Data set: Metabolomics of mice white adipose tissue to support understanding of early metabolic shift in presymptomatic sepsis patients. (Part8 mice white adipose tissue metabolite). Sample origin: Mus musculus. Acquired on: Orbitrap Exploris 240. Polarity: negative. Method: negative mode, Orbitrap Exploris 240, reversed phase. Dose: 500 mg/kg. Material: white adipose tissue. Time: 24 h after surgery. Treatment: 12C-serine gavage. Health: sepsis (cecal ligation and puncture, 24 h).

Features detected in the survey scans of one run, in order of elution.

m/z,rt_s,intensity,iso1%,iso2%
336.821,2,1.2e5,-,-
347.832,3,1.0e5,-,-
351.827,3,6.1e4,-,-
349.829,4,9.8e4,-,-
418.755,4,3.1e4,-,-
169.925,5,1.2e5,-,-
203.886,5,1.0e5,-,-
91.912,5,1.0e5,-,-
279.906,5,3.3e4,-,-
252.916,5,8.4e4,-,-
232.931,5,7.0e4,-,-
188.942,6,5.3e4,-,-
451.808,6,3.2e4,-,-
312.851,6,3.2e4,-,-
185.947,6,3.0e4,-,-
344.829,7,3.3e4,-,-
133.907,7,1.1e5,-,-
525.808,7,4.2e4,-,-
89.941,7,3.1e4,-,-
320.865,7,2.9e4,-,-
494.790,8,1.3e5,23,45
611.718,8,7.6e4,34,-
654.720,8,5.0e4,53,-
108.989,8,4.9e4,-,-
100.953,8,4.8e4,-,-
321.872,8,4.5e4,-,-
88.933,8,3.2e4,-,-
182.897,9,1.2e5,-,-
554.720,9,1.1e5,-,-
349.868,9,9.6e4,-,-
482.790,9,8.8e4,24,61
298.835,9,8.5e4,-,-
334.864,9,8.1e4,-,-
334.880,9,7.1e4,-,-
262.858,9,6.1e4,-,-
252.830,9,5.7e4,-,-
408.789,9,5.5e4,-,-
153.900,9,5.3e4,-,-
92.920,9,5.0e4,-,-
322.879,9,5.0e4,-,-
316.870,9,4.9e4,-,-
280.869,9,4.9e4,-,-
316.801,9,4.8e4,-,-
175.942,9,3.6e4,-,-
421.796,9,3.4e4,-,-
420.790,9,3.3e4,-,-
325.833,9,2.9e4,-,-
328.893,9,2.8e4,-,-
552.724,9,2.8e4,-,-
338.859,9,1.3e5,-,-
100.905,9,1.2e5,-,-
102.934,9,1.1e5,-,-
128.878,9,9.0e4,-,-
148.919,9,7.9e4,-,-
453.786,9,7.9e4,-,-
362.875,9,7.6e4,-,-
100.904,9,7.0e4,-,-
556.719,9,5.1e4,-,-
476.818,9,3.6e4,-,-
492.794,9,3.5e4,-,-
292.869,9,3.4e4,-,-
447.815,9,3.4e4,-,-
144.943,10,1.3e5,-,-
188.933,10,8.6e4,-,-
330.887,10,7.6e4,-,-
498.785,10,6.6e4,-,-
102.902,10,5.3e4,-,-
305.860,10,3.8e4,-,-
509.798,10,3.3e4,-,-
143.935,11,1.4e5,-,-
339.838,11,4.1e4,-,-
108.936,11,3.4e4,-,-
144.894,11,3.0e4,-,-
184.957,12,7.5e4,-,-
342.833,12,2.7e4,-,-
159.887,12,7.5e4,-,-
178.815,12,2.7e4,-,-
138.860,13,9.0e4,-,-
121.913,13,7.2e4,-,-
210.884,13,6.5e4,-,-
236.759,13,6.3e4,-,-
255.770,13,5.5e4,-,-
142.897,13,3.9e4,-,-
253.773,13,3.4e4,-,-
198.803,13,3.3e4,-,-
123.911,13,3.2e4,-,-
101.952,13,2.8e4,-,-
566.721,13,2.7e4,-,-
159.869,14,1.3e5,-,-
197.940,14,1.1e5,-,-
212.882,14,4.9e4,-,-
270.866,14,4.6e4,-,-
342.871,14,3.9e4,-,-
260.838,14,3.6e4,-,-
343.870,14,3.4e4,-,-
562.728,14,3.2e4,-,-
460.799,14,2.7e4,-,-
263.866,14,4.6e4,-,-
320.859,14,2.8e4,-,-
178.880,15,7.2e4,-,-
257.768,15,3.2e4,-,-
172.938,16,4.5e4,-,-
414.801,16,2.8e4,-,-
297.827,16,3.4e4,-,-
416.797,17,7.8e4,-,-
599.718,17,2.7e4,-,-
200.933,18,8.2e4,-,-
169.945,18,3.6e4,-,-
301.885,18,2.7e4,-,-
196.941,19,1.2e5,-,-
274.859,19,8.3e4,-,-
345.868,19,3.1e4,-,-
168.946,20,4.1e4,-,-
336.835,21,5.4e4,-,-
564.727,21,2.9e4,-,-
387.794,21,3.5e4,-,-
180.879,21,3.5e4,-,-
459.799,21,2.9e4,-,-
334.838,22,1.2e5,-,-
98.957,22,2.7e4,-,-
461.795,24,1.4e5,26,-
199.936,24,6.9e4,-,-
142.947,24,5.6e4,-,-
126.952,24,3.3e4,-,-
229.937,25,3.7e4,-,-
208.934,25,2.9e4,-,-
543.803,25,2.8e4,-,-
215.926,26,3.7e4,-,-
418.796,26,3.3e4,-,-
221.842,29,1.1e5,-,-
346.865,29,5.6e4,-,-
133.907,30,1.1e5,-,-
188.908,31,2.9e4,-,-
171.879,32,4.8e4,-,-
145.881,33,7.4e4,-,-
195.811,33,5.8e4,-,-
122.894,33,5.6e4,-,-
424.805,33,2.8e4,-,-
315.864,34,1.2e5,-,-
123.878,34,9.3e4,-,-
177.845,34,3.2e4,-,-
173.926,37,1.2e5,-,-
463.794,37,1.1e5,29,-
226.901,37,9.1e4,-,-
197.808,37,8.9e4,-,-
165.844,37,8.4e4,-,-
85.947,37,7.9e4,-,-
119.908,37,7.2e4,-,-
136.902,37,5.1e4,-,-
130.936,37,4.5e4,-,-
199.805,37,4.4e4,-,-
203.844,37,3.9e4,-,-
101.934,37,3.9e4,-,-
99.926,37,3.5e4,-,-
224.921,37,3.2e4,-,-
128.871,37,3.0e4,-,-
100.905,39,3.5e4,-,-
320.865,39,3.3e4,-,-
189.858,39,2.7e4,-,-
133.907,42,1.1e5,-,-
151.897,42,4.1e4,-,-
216.869,42,3.4e4,-,-
179.842,42,3.3e4,-,-
208.934,42,2.7e4,-,-
143.884,42,1.1e5,-,-
213.873,42,1.0e5,-,-
257.819,42,5.1e4,-,-
191.867,42,3.4e4,-,-
255.822,43,4.9e4,-,-
195.907,46,4.1e4,-,-
173.876,47,3.3e4,-,-
75.009,47,2.9e4,-,-
181.907,48,3.3e4,-,-
159.894,49,5.7e4,-,-
352.853,50,7.2e4,-,-
117.929,50,3.0e4,-,-
455.786,51,3.8e4,-,-
556.720,51,2.8e4,-,-
455.759,52,4.2e4,-,-
208.935,53,3.1e4,-,-
218.868,53,2.9e4,-,-
275.919,53,6.9e4,-,-
125.899,53,6.3e4,-,-
309.856,53,4.8e4,-,-
500.785,53,4.4e4,-,-
232.859,53,2.7e4,-,-
242.888,54,5.8e4,-,-
265.890,55,6.7e4,-,-
285.853,55,2.7e4,-,-
148.879,56,8.0e4,-,-
230.843,56,3.4e4,-,-
150.876,56,2.7e4,-,-
238.875,56,1.1e5,-,-
293.885,56,8.1e4,-,-
228.846,56,7.0e4,-,-
240.872,56,4.6e4,-,-
283.856,56,4.4e4,-,-
126.874,56,4.0e4,-,-
646.687,56,2.9e4,-,-
162.839,58,1.3e5,-,-
